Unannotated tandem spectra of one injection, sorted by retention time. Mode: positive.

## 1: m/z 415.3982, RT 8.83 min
119.1247 ... 56;
167.0101 ... 16;
227.1234 ... 17;
229.1095 ... 28;
245.1616 ... 23;
257.1849 ... 27;
265.0913 ... 18;
279.1261 ... 17;
295.1375 ... 18;
307.2593 ... 16;
309.2526 ... 24;
331.0948 ... 17;
335.1147 ... 19;
337.1150 ... 17;
353.2539 ... 20;
354.1677 ... 16;
355.2123 ... 21;
359.2038 ... 16;
369.1479 ... 24;
373.1866 ... 79;
377.1924 ... 47;
378.1999 ... 37;
379.1659 ... 21;
395.1542 ... 100;
396.1795 ... 80;
397.1257 ... 68;
398.1921 ... 22;
399.1978 ... 29

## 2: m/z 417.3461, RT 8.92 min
373.1615 ... 100;
374.1644 ... 13;
399.1619 ... 14

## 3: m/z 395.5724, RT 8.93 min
243.1130 ... 5;
255.1533 ... 5;
279.1655 ... 5;
313.2074 ... 4;
317.2261 ... 5;
319.2065 ... 9;
331.1964 ... 77;
332.1990 ... 24;
333.1773 ... 8;
341.2036 ... 6;
349.2186 ... 9;
359.1731 ... 43;
360.1481 ... 14;
377.1330 ... 100;
378.1640 ... 26

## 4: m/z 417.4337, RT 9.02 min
184.0482 ... 8;
267.1385 ... 5;
268.0844 ... 9;
373.1788 ... 100;
374.1609 ... 20;
375.2704 ... 6;
399.1336 ... 16

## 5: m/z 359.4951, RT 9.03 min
239.0958 ... 7;
253.0321 ... 5;
259.1423 ... 9;
261.0532 ... 5;
274.2227 ... 5;
275.0856 ... 32;
285.2567 ... 10;
287.0099 ... 10;
289.1832 ... 7;
299.1124 ... 18;
300.1080 ... 8;
301.1126 ... 12;
303.0773 ... 6;
304.1817 ... 4;
313.1524 ... 19;
314.2247 ... 7;
315.1412 ... 7;
317.0805 ... 15;
319.2211 ... 7;
323.1891 ... 13;
326.2822 ... 9;
331.1913 ... 26;
332.2157 ... 8;
333.1269 ... 6;
341.1373 ... 100;
342.1776 ... 16;
343.2247 ... 4;
344.1653 ... 6

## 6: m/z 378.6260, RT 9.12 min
239.1328 ... 4;
275.1094 ... 16;
276.1136 ... 4;
293.1064 ... 21;
305.1705 ... 7;
315.1934 ... 5;
319.1714 ... 11;
331.1795 ... 7;
333.1901 ... 17;
334.1918 ... 5;
343.1649 ... 9;
351.1943 ... 4;
359.1587 ... 7;
361.1679 ... 100;
362.1761 ... 10

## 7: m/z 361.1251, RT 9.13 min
173.0893 ... 6;
201.1208 ... 13;
215.1200 ... 6;
239.1421 ... 9;
247.1455 ... 7;
253.1083 ... 6;
260.0483 ... 5;
275.1256 ... 100;
276.1011 ... 22;
299.0786 ... 4;
305.1437 ... 5;
315.1813 ... 11;
319.1454 ... 6;
333.1897 ... 22;
341.1535 ... 6;
343.1596 ... 35;
344.1651 ... 7

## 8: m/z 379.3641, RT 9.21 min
223.1393 ... 6;
233.1225 ... 6;
239.1382 ... 5;
247.0987 ... 7;
249.1709 ... 6;
275.1091 ... 25;
276.0957 ... 6;
287.1660 ... 8;
291.2067 ... 6;
293.1288 ... 55;
294.1302 ... 10;
305.1786 ... 9;
317.1957 ... 6;
319.1656 ... 17;
320.1950 ... 7;
331.2493 ... 13;
333.2173 ... 21;
334.2176 ... 6;
335.2214 ... 7;
337.1627 ... 75;
338.1903 ... 19;
343.1712 ... 15;
344.1522 ... 5;
351.2233 ... 5;
359.1928 ... 14;
360.1341 ... 6;
361.1635 ... 100;
362.1721 ... 25

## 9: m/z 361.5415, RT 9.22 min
201.1417 ... 7;
239.1333 ... 6;
241.0652 ... 6;
247.1102 ... 8;
275.1081 ... 100;
276.1317 ... 18;
289.1437 ... 5;
315.2285 ... 5;
317.1828 ... 5;
319.1838 ... 9;
333.1758 ... 15;
334.1976 ... 5;
343.1241 ... 22;
344.1702 ... 6

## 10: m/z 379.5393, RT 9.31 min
227.1259 ... 6;
247.1078 ... 5;
257.1174 ... 6;
265.1739 ... 4;
275.1384 ... 28;
276.0940 ... 7;
287.1829 ... 10;
293.1024 ... 42;
294.1207 ... 9;
305.1556 ... 9;
319.1406 ... 10;
332.1956 ... 6;
333.2170 ... 16;
337.2171 ... 6;
343.1958 ... 11;
351.2092 ... 6;
360.2063 ... 5;
361.1737 ... 100;
362.1915 ... 29

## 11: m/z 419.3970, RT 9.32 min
184.0819 ... 8;
211.0629 ... 5;
267.0617 ... 8;
268.1034 ... 11;
269.0792 ... 8;
373.0758 ... 5;
374.2329 ... 5;
375.1958 ... 100;
376.1736 ... 25

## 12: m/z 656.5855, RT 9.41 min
224.0626 ... 6;
245.1840 ... 5;
259.1310 ... 17;
261.1136 ... 7;
275.1263 ... 9;
280.0602 ... 7;
287.1968 ... 6;
289.1379 ... 6;
298.1895 ... 8;
299.1523 ... 5;
301.0912 ... 6;
313.1817 ... 13;
316.0770 ... 6;
317.1464 ... 8;
319.0104 ... 5;
319.1930 ... 5;
331.1844 ... 58;
332.1351 ... 20;
333.1022 ... 5;
341.1790 ... 21;
349.1678 ... 8;
359.1644 ... 27;
360.0882 ... 6;
377.1714 ... 100;
378.1725 ... 18;
620.1916 ... 10;
638.2244 ... 20;
639.2007 ... 7

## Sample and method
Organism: Fungi
Instrument: amaZon X
Preparation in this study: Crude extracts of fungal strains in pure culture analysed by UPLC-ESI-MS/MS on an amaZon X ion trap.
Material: crude extract of pure fungal culture
Method: UPLC-ESI-MS/MS, amaZon X
Setting: root endosphere isolate
Title: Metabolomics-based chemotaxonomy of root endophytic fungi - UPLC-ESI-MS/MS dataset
